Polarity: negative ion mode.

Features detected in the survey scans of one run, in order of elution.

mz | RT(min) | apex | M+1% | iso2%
615.030 | 5.00 | 5.1e0 | - | -
428.115 | 5.01 | 5.1e1 | - | -
187.946 | 5.01 | 4.2e1 | - | -
802.993 | 5.01 | 3.1e1 | - | -
178.853 | 5.01 | 1.1e1 | - | -
615.217 | 5.01 | 1.9e1 | - | -
680.132 | 5.03 | 2.8e1 | - | -
329.123 | 5.04 | 7.1e0 | - | -
813.295 | 5.05 | 8.1e0 | - | -
753.232 | 5.06 | 2.4e1 | - | -
729.236 | 5.06 | 1.9e1 | - | -
117.932 | 5.06 | 1.7e1 | - | -
146.943 | 5.06 | 1.3e1 | - | -
477.059 | 5.06 | 1.3e1 | - | -
535.317 | 5.07 | 8.1e0 | - | -
137.008 | 5.07 | 3.3e1 | - | -
519.188 | 5.08 | 6.1e1 | - | -
571.257 | 5.08 | 2.2e1 | - | -
389.123 | 5.09 | 4.9e1 | - | -
146.942 | 5.09 | 1.4e1 | - | -
443.158 | 5.09 | 9.6e0 | - | -
206.974 | 5.10 | 1.5e1 | - | -
533.189 | 5.10 | 6.1e0 | - | -
517.134 | 5.11 | 1.9e1 | - | -
103.924 | 5.11 | 1.3e1 | - | -
137.011 | 5.12 | 4.2e1 | - | -
855.322 | 5.12 | 7.1e0 | - | -
183.017 | 5.12 | 1.4e1 | - | -
145.936 | 5.12 | 1.1e1 | - | -
162.895 | 5.12 | 6.1e0 | - | -
731.050 | 5.13 | 3.7e1 | - | -
615.210 | 5.13 | 2.5e1 | - | -
205.129 | 5.13 | 1.4e1 | - | -
508.099 | 5.14 | 3.0e1 | - | -
610.104 | 5.14 | 2.9e1 | - | -
680.142 | 5.14 | 1.1e1 | - | -
427.198 | 5.15 | 4.4e1 | - | -
367.176 | 5.15 | 2.7e1 | - | -
514.128 | 5.15 | 2.6e1 | - | -
715.254 | 5.16 | 9.1e0 | - | -
779.290 | 5.16 | 7.1e0 | - | -
100.932 | 5.17 | 8.2e0 | - | -
826.329 | 5.17 | 5.1e0 | - | -
428.102 | 5.18 | 1.5e1 | - | -
178.981 | 5.18 | 1.4e1 | - | -
101.950 | 5.18 | 8.1e0 | - | -
235.100 | 5.20 | 3.9e1 | - | -
434.059 | 5.20 | 3.3e1 | - | -
632.081 | 5.20 | 2.1e1 | - | -
152.900 | 5.20 | 5.1e0 | - | -
450.094 | 5.21 | 6.5e1 | - | -
353.106 | 5.21 | 3.3e1 | - | -
102.949 | 5.21 | 2.6e1 | - | -
117.935 | 5.21 | 1.5e1 | - | -
134.991 | 5.21 | 1.4e1 | - | -
164.053 | 5.22 | 1.1e1 | - | -
118.995 | 5.22 | 8.1e0 | - | -
730.044 | 5.23 | 2.9e1 | - | -
173.873 | 5.23 | 1.4e1 | - | -
178.986 | 5.24 | 1.4e1 | - | -
121.033 | 5.26 | 4.3e1 | - | -
577.153 | 5.27 | 1.9e1 | - | -
427.107 | 5.28 | 2.5e1 | - | -
615.215 | 5.28 | 1.3e1 | - | -
146.939 | 5.29 | 1.5e1 | - | -
536.022 | 5.29 | 8.1e0 | - | -
925.205 | 5.30 | 5.0e1 | - | -
978.110 | 5.30 | 2.9e1 | - | -
542.063 | 5.30 | 2.8e1 | - | -
790.250 | 5.30 | 2.5e1 | - | -
578.004 | 5.30 | 2.4e1 | - | -
753.241 | 5.30 | 1.9e1 | - | -
679.158 | 5.30 | 1.7e1 | - | -
173.879 | 5.30 | 1.1e1 | - | -
519.322 | 5.30 | 1.1e1 | - | -
533.032 | 5.31 | 4.7e1 | - | -
504.070 | 5.31 | 2.1e1 | - | -
152.896 | 5.31 | 1.9e1 | - | -
517.009 | 5.31 | 8.5e0 | - | -
492.099 | 5.32 | 2.0e1 | - | -
179.110 | 5.33 | 8.7e0 | - | -
809.325 | 5.33 | 7.8e0 | - | -
419.145 | 5.34 | 5.2e1 | - | -
112.985 | 5.34 | 7.5e0 | - | -
821.330 | 5.35 | 7.6e1 | - | -
439.166 | 5.35 | 3.6e1 | - | -
759.250 | 5.35 | 3.5e1 | - | -
183.017 | 5.35 | 1.6e1 | - | -
874.250 | 5.35 | 1.0e1 | - | -
837.327 | 5.36 | 4.6e1 | - | -
235.105 | 5.36 | 2.6e1 | - | -
777.328 | 5.36 | 2.4e1 | - | -
162.985 | 5.37 | 1.4e1 | - | -
145.935 | 5.39 | 1.3e1 | - | -
540.023 | 5.39 | 1.0e1 | - | -
757.247 | 5.40 | 3.6e1 | - | -
800.225 | 5.40 | 1.3e1 | - | -
179.112 | 5.40 | 3.4e1 | - | -
484.074 | 5.41 | 3.3e1 | - | -
223.105 | 5.41 | 3.2e1 | - | -
